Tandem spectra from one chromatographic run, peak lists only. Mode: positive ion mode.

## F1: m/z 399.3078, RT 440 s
95.084   69
153.025   74
161.130   99
163.078   120
163.141   59
164.058   92
186.021   105
227.133   80
239.187   69
240.181   64
243.203   80
255.230   80
269.229   76
270.147   64
286.240   146
294.197   66
317.325   89
341.279   133
344.289   97
353.324   76
353.344   80
381.294   77
381.345   59
382.340   80
397.290   241
397.323   220
397.375   125
399.306   1000

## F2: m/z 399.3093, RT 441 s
113.089   64
135.102   52
177.155   42
193.159   45
243.148   75
263.222   38
271.138   53
282.252   41
283.225   75
323.139   63
323.217   48
333.279   86
334.313   47
339.268   40
339.307   58
345.272   33
365.324   71
379.334   43
380.311   70
380.355   39
381.316   33
381.331   44
384.343   79
397.294   94
397.313   95
397.336   140
397.383   72
399.305   1000

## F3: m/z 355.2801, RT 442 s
119.092   104
139.153   97
145.102   41
147.090   87
185.112   84
195.204   82
219.177   86
245.218   95
253.215   91
265.255   61
301.154   43
313.290   52
319.304   74
321.243   97
331.233   61
331.302   180
332.290   63
333.293   102
333.324   59
335.243   63
335.262   78
335.299   58
336.232   63
339.344   61
349.275   76
350.193   56
353.106   61
355.283   1000

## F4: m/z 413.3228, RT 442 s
106.052   22
109.092   25
119.071   29
125.131   26
135.113   27
179.149   27
187.148   60
195.125   26
198.134   24
215.110   22
227.094   24
237.132   21
239.182   28
255.141   23
277.216   22
283.197   29
301.250   23
355.295   22
388.196   23
393.316   27
393.362   30
395.386   25
397.300   22
411.276   25
411.300   35
411.352   39
411.374   37
413.321   1000

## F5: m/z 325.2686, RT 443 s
109.100   27
111.120   72
121.089   48
197.118   36
203.134   44
227.987   61
256.073   77
269.130   43
283.240   42
284.281   42
290.226   43
291.245   49
307.203   55
307.242   33
307.290   73
325.271   1000

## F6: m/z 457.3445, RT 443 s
107.848   116
121.094   99
125.136   140
185.096   112
187.048   103
191.153   114
217.113   107
217.165   103
223.164   118
230.161   101
236.912   103
249.160   112
288.193   101
299.208   112
301.216   132
397.303   118
403.325   114
421.363   110
423.270   134
423.322   116
437.313   132
437.346   122
439.323   128
440.339   142
441.363   144
455.314   177
455.348   229
457.349   1000

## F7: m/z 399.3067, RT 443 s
99.078   48
153.037   41
171.111   48
176.155   57
179.151   31
191.176   43
193.084   54
215.059   68
234.117   30
237.070   81
245.184   15
263.226   35
280.075   35
289.224   64
295.203   40
341.276   121
342.294   47
353.318   93
379.262   48
379.307   64
379.337   43
380.319   114
383.291   48
397.215   28
397.289   131
397.339   115
399.304   1000

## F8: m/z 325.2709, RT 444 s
99.120   110
137.122   66
142.125   119
156.102   34
172.082   54
191.189   97
195.102   122
207.106   93
209.149   54
211.202   53
224.147   83
256.199   83
265.122   97
285.292   68
289.183   75
307.178   112
307.259   54
309.248   76
325.276   1000

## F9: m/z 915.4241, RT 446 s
179.057   18
189.118   14
237.134   11
259.029   60
315.099   109
316.103   20
369.098   23
397.108   16
415.106   12
443.175   14
471.177   42
475.345   11
499.243   50
501.252   16
527.210   26
527.243   30
528.239   12
545.142   11
545.241   33
573.291   12
601.106   28
601.199   72
601.311   1000
602.316   297
603.267   24
603.322   78
604.334   21
912.506   13

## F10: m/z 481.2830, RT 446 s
89.062   66
95.046   81
141.083   53
147.094   65
170.073   58
183.133   71
191.056   65
197.083   56
207.099   226
208.082   57
223.168   57
234.074   64
235.173   61
239.149   49
242.186   59
273.122   58
311.179   63
322.152   59
397.351   55
419.196   62
425.169   66
426.229   61
430.270   61
445.394   52
466.397   79
479.294   127
479.384   86
481.280   1000

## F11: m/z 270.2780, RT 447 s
96.974   51
128.959   73
139.109   46
175.142   116
177.153   102
211.214   110
217.168   86
225.218   137
233.233   97
251.229   290
253.229   62
270.276   1000

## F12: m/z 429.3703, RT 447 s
83.088   151
95.087   127
119.087   161
161.103   166
173.120   210
177.163   171
187.117   156
187.155   122
188.079   141
221.209   144
243.204   127
253.190   232
270.188   171
299.260   137
316.126   129
326.139   127
345.323   129
356.293   127
368.213   132
383.357   127
386.289   137
393.329   173
394.361   161
411.365   385
413.343   246
427.250   166
427.319   632
429.366   1000

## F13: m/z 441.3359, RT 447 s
97.057   464
130.043   543
133.097   478
156.090   507
163.146   500
177.090   420
191.181   956
201.127   406
201.166   406
209.140   464
213.166   551
233.085   558
247.213   384
271.167   652
287.202   406
299.248   703
313.257   420
331.206   391
339.268   413
340.307   406
341.281   514
345.258   420
395.319   435
421.361   406
423.308   884
423.339   869
425.349   1000
439.313   688

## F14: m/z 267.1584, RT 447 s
123.119   151
135.121   147
137.123   164
139.117   177
181.140   167
197.145   144
233.178   171
254.721   37
267.158   1000

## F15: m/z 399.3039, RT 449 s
97.097   80
105.077   96
131.084   70
137.137   85
175.101   53
207.141   46
207.213   79
211.196   92
219.139   37
223.093   69
242.193   99
265.223   101
285.215   57
321.255   19
333.314   49
347.283   49
361.188   59
379.253   72
381.274   34
381.310   82
382.311   59
383.239   49
397.234   70
397.288   328
399.304   1000

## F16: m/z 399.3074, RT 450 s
125.129   943
127.014   816
157.103   483
175.108   494
195.144   460
237.179   368
242.138   724
257.186   644
269.189   621
285.212   448
302.302   356
313.155   402
313.207   621
319.335   414
322.298   368
353.240   448
370.314   517
379.308   333
379.336   575
381.306   552
381.331   437
382.330   460
383.278   310
383.337   747
397.244   437
397.271   701
397.294   1000
397.341   655

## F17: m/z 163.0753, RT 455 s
105.036   1000
106.042   513
119.084   323

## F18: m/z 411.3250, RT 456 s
109.065   215
121.099   181
137.137   163
139.076   150
159.074   142
161.131   197
187.140   147
193.139   150
203.185   171
205.136   178
205.160   189
217.202   192
219.208   181
227.176   262
255.201   165
273.898   152
315.233   142
322.273   155
369.262   155
383.283   192
391.284   181
391.360   192
393.331   186
394.321   220
395.350   155
409.290   396
409.349   409
411.329   1000

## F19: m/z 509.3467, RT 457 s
126.061   22
127.158   27
152.031   26
224.062   37
239.237   56
249.189   33
283.162   29
285.244   26
293.181   25
299.072   27
299.187   22
337.087   29
392.961   24
453.319   22
463.389   24
465.329   42
466.331   33
466.354   30
467.308   22
469.301   33
491.251   28
493.364   27
493.416   32
506.308   27
506.956   24
507.303   143
507.353   201
509.343   1000

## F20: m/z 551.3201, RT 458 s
143.068   41
169.113   34
197.122   33
215.169   35
223.065   35
223.104   47
235.141   48
254.208   35
258.153   31
261.261   38
267.187   43
270.187   62
307.187   50
321.243   36
337.091   41
355.040   31
405.223   33
447.281   37
449.281   37
477.233   50
495.264   37
513.417   38
535.399   53
548.401   80
549.292   118
549.365   49
549.399   73
551.319   1000

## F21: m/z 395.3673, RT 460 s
91.055   180
97.066   198
113.050   198
132.103   140
145.098   354
146.102   122
154.073   165
159.117   357
174.974   149
185.089   110
185.123   171
187.151   207
188.094   134
189.151   223
205.186   171
213.102   110
235.230   113
247.216   162
255.221   143
282.272   104
289.280   122
336.112   104
338.103   146
378.323   152
379.335   226
379.810   122
393.327   110
395.370   1000

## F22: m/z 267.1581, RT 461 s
137.134   204
155.100   244
163.145   157
249.126   154
249.251   187
265.136   181
265.204   130
265.237   130
267.159   1000

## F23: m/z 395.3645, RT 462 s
81.032   230
97.064   155
111.119   382
133.104   283
159.110   137
159.121   146
161.142   143
163.152   195
169.098   140
172.124   160
173.135   160
189.165   187
199.160   120
203.074   140
203.179   169
205.159   169
216.189   125
217.152   152
234.106   122
245.224   143
271.251   120
276.261   146
293.145   108
318.245   149
379.318   149
393.240   169
393.292   117
395.361   1000

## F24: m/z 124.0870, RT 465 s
124.086   1000
124.502   25

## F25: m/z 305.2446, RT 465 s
157.099   514
168.873   457
242.211   1000
279.260   414
303.140   915
303.173   500

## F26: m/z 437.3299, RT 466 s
143.060   183
145.095   187
185.136   171
187.148   159
191.156   229
211.213   165
215.168   171
216.989   171
221.111   153
233.153   174
237.167   153
239.139   278
239.161   171
261.260   156
262.220   190
311.278   324
312.275   397
324.285   367
341.237   159
365.323   159
378.301   223
393.318   187
420.329   159
421.339   180
435.250   251
435.287   550
435.346   220
437.328   1000

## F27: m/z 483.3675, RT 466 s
97.076   31
105.072   44
123.115   32
125.098   94
169.125   37
171.055   35
171.077   32
171.098   35
181.126   40
189.094   38
189.116   91
217.071   34
227.127   57
228.168   40
239.238   44
243.166   46
281.237   35
295.215   30
317.277   35
368.273   31
463.308   40
463.375   38
467.383   42
480.356   32
481.240   47
481.324   143
481.348   129
483.363   1000

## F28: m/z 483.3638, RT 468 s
97.086   73
107.074   63
111.113   96
125.102   62
125.119   95
137.130   64
165.092   59
169.114   69
173.113   64
209.081   67
227.128   150
228.131   85
239.216   68
239.233   65
268.195   59
365.165   67
375.269   82
399.295   104
417.352   78
426.305   61
445.314   65
445.346   69
462.359   65
468.272   63
481.254   99
481.328   224
481.357   315
483.367   1000

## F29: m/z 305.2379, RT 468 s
167.046   70
305.240   1000

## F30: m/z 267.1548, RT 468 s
177.085   141
226.082   166
249.187   73
265.076   214
265.251   153
267.155   1000

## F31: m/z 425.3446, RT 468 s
83.086   497
95.047   1000
95.083   385
98.106   302
125.064   302
153.096   341
153.133   346
165.067   380
175.155   324
180.989   324
184.129   313
187.141   425
189.150   302
193.135   307
222.225   318
224.084   369
225.194   302
245.238   335
269.209   402
295.154   318
367.184   508
369.249   346
407.378   335
409.333   648
423.263   425
423.324   933
423.356   704
425.351   676

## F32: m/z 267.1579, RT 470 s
149.124   1000
159.076   588
161.098   575
177.154   675

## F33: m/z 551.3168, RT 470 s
115.958   92
145.103   101
167.011   74
191.116   63
195.055   66
211.070   82
217.109   92
223.035   87
237.182   77
261.239   72
266.218   74
275.156   85
281.212   77
285.203   77
337.241   129
337.306   93
338.083   106
339.065   93
355.314   74
394.215   117
477.225   169
478.242   71
495.244   183
501.289   87
511.858   103
549.374   651
549.431   125
551.316   1000

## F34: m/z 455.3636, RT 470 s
95.086   234
97.104   391
107.090   231
123.112   178
141.055   188
145.105   209
151.065   178
159.120   178
170.126   169
181.128   166
181.150   178
183.086   194
191.173   384
193.049   175
197.088   216
205.014   175
249.187   162
249.219   162
266.173   166
268.997   184
299.258   281
407.385   206
419.332   291
437.332   353
438.351   316
453.294   281
453.339   406
455.363   1000

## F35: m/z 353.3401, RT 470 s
167.148   412
271.219   268
283.275   278
293.250   340
313.303   464
330.957   175
331.303   474
332.103   217
332.310   433
332.764   134
333.099   175
333.307   474
335.324   577
349.305   1000
351.174   557
351.219   464
351.315   639

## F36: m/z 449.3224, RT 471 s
109.107   306
135.120   438
159.125   479
178.135   422
179.143   479
180.104   297
187.146   562
229.198   388
245.150   405
303.234   653
317.098   537
362.159   380
391.312   322
394.264   372
411.291   297
413.361   430
418.320   331
429.226   347
430.273   678
430.399   471
431.342   1000
433.311   297
433.379   355
434.413   438
446.372   661
447.252   537
447.294   347
447.357   802

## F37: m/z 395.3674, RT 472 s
105.068   138
107.086   235
149.984   95
153.153   115
159.120   169
160.115   74
171.121   90
175.150   111
179.173   90
187.110   88
188.130   106
190.170   85
191.179   86
194.198   85
203.179   157
213.170   123
215.183   111
233.232   81
255.192   81
261.257   201
287.257   122
289.286   88
351.256   97
353.320   129
375.312   102
377.319   106
393.288   159
395.364   1000

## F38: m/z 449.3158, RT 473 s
159.120   298
163.071   356
173.141   496
177.095   421
179.175   421
188.131   438
194.154   430
205.159   661
220.149   405
255.061   339
265.184   306
319.328   405
327.293   323
333.177   571
382.318   389
386.351   339
409.305   488
413.336   347
418.224   273
423.387   421
429.260   389
429.343   281
431.343   281
432.349   323
446.400   265
447.244   571
447.311   1000
447.366   711

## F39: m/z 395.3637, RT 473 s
96.090   122
105.066   152
119.089   66
121.102   133
133.086   86
145.096   79
147.108   100
149.123   79
153.162   84
159.123   125
161.128   72
173.133   71
174.137   95
175.108   80
185.118   67
188.148   93
199.115   63
215.181   186
231.197   73
257.232   128
261.258   70
269.233   70
283.190   89
287.250   63
393.252   151
393.293   75
393.342   141
395.365   1000

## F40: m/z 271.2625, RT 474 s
97.083   90
162.100   134
213.096   46
246.131   75
254.195   131
254.235   103
269.318   49
271.263   1000

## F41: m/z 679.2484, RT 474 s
101.060   28
114.068   25
153.044   29
173.125   26
186.085   22
234.184   25
244.117   31
255.158   26
261.148   36
287.138   27
337.103   456
338.093   68
338.115   115
339.238   22
350.211   23
361.064   24
365.046   54
365.136   1000
366.141   334
367.127   30
447.294   33
469.279   25
475.283   22
573.452   25
621.441   24
677.369   33
677.409   40
677.469   69

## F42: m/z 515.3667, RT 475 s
117.090   301
121.109   269
138.081   333
147.126   435
156.100   278
163.077   306
173.129   412
175.132   597
187.115   278
187.151   366
191.174   912
203.182   583
207.180   269
217.193   653
231.198   306
247.169   514
250.179   259
395.288   269
395.329   315
438.361   278
455.359   398
472.336   301
497.379   454
512.386   403
512.439   1000
513.319   417
513.386   625
513.436   477

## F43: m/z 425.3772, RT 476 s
95.083   822
107.090   441
109.083   349
109.108   360
119.092   328
121.099   333
137.135   392
147.124   355
149.136   414
161.133   720
163.140   607
171.070   349
175.142   376
182.099   355
185.131   371
187.149   360
189.159   462
191.163   333
203.180   414
227.176   441
246.194   451
255.215   478
271.245   538
283.224   360
299.217   366
407.340   1000
409.354   366
423.330   435

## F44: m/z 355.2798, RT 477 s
95.081   97
97.081   122
97.101   113
113.100   80
128.121   109
131.014   95
148.086   141
167.143   139
265.213   116
304.261   74
313.199   74
313.284   118
314.267   40
331.244   113
331.296   248
332.278   76
332.308   195
353.079   99
353.241   76
353.287   76
353.337   69
355.275   1000

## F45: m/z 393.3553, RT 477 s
85.104   446
109.071   425
125.046   374
133.092   345
145.102   1000
147.111   561
157.097   475
159.118   367
161.131   561
183.111   396
185.130   806
187.138   338
189.167   309
194.187   316
212.146   453
215.162   353
226.146   453
243.227   353
255.210   367
261.258   360
264.284   353
270.224   417
295.246   345
300.280   331
311.266   331
351.267   410
391.217   338
391.297   569

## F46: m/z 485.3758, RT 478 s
100.044   70
149.135   55
151.115   44
163.114   102
171.099   60
177.109   34
209.074   50
209.112   51
227.131   57
231.169   35
269.187   31
279.203   40
297.318   44
308.232   33
327.178   32
327.208   48
387.245   32
445.302   32
447.268   40
449.290   34
465.343   56
465.386   36
467.390   42
468.375   44
482.321   44
483.335   105
483.368   87
485.377   1000

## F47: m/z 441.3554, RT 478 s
97.064   31
97.097   35
109.096   25
157.103   39
165.090   26
173.134   24
175.096   34
175.124   27
191.178   28
201.152   35
215.177   31
222.166   29
229.146   27
231.201   25
233.157   29
275.164   37
283.233   24
285.190   33
287.232   27
343.302   33
421.343   24
423.336   37
424.313   35
425.312   96
425.344   151
439.318   34
439.359   58
441.356   1000

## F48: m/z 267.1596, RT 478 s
97.094   1000
249.137   753
251.201   575

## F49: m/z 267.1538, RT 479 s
151.099   754
209.116   1000
245.112   490

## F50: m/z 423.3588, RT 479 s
95.089   638
111.081   440
127.114   828
177.146   396
177.169   405
178.163   448
187.140   483
191.169   422
203.187   414
229.149   491
231.179   414
231.197   448
237.058   750
243.208   396
246.191   396
257.219   448
267.125   422
267.147   534
269.223   716
281.142   396
286.265   422
311.146   621
361.344   405
405.344   776
406.315   621
421.273   793
421.303   1000
421.337   612

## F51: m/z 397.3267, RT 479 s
95.036   39
95.088   39
98.095   58
131.085   41
141.084   52
147.126   63
161.122   55
175.088   32
187.125   48
212.134   43
235.246   29
239.182   25
240.211   31
241.150   34
255.212   20
273.251   29
275.273   34
297.222   32
337.103   80
338.120   16
338.312   40
362.241   34
365.242   34
379.325   48
380.389   43
395.245   32
395.364   145
397.327   1000

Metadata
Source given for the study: environmental samples
Acquired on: maXis
Study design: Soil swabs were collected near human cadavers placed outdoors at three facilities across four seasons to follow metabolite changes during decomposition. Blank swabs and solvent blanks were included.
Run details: treatment: cadaver decomposition; setting: semi-arid steppe facility; material: soil swab near human cadaver; method: reverse phase C18, positive ESI, maXis II
Data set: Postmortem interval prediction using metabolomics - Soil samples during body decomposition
